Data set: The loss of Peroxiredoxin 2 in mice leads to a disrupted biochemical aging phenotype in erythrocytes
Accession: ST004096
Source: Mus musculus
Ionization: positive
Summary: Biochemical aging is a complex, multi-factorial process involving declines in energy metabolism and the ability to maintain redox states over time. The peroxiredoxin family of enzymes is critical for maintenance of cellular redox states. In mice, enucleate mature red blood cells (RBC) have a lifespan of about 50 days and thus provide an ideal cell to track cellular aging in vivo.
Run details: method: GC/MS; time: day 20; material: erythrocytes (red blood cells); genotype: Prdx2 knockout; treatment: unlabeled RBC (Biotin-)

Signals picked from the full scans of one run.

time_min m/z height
3.56 82.1 1.5e5
3.56 139.6 1.5e5
3.56 66.0 1.3e5
3.56 88.1 1.2e5
3.56 78.9 1.1e5
3.56 125.8 1.1e5
3.56 81.2 1.1e5
3.56 67.1 9.7e4
3.56 111.5 8.4e4
3.56 97.0 1.7e5
3.56 80.9 1.2e5
3.56 153.7 8.2e4
3.56 138.1 7.0e4
3.58 280.7 1.5e5
3.58 91.1 8.7e4
3.58 83.7 8.7e4
3.59 187.4 1.2e5
3.59 149.2 1.1e5
3.59 132.6 7.3e4
3.61 66.1 8.7e4
3.63 79.0 7.5e4
3.63 105.1 2.7e5
3.63 206.6 2.1e5
3.64 145.2 1.6e5
3.64 119.5 7.7e4
3.65 205.7 6.8e4
3.65 146.5 9.3e4
3.66 55.1 3.6e5
3.66 85.5 2.7e5
3.66 70.1 2.6e5
3.66 146.2 1.7e5
3.66 51.1 9.2e4
3.66 54.1 8.6e4
3.66 56.1 3.1e5
3.67 57.1 2.0e5
3.67 104.7 1.2e5
3.67 115.1 1.1e5
3.67 117.3 8.6e4
3.67 86.1 3.3e5
3.67 173.2 2.8e5
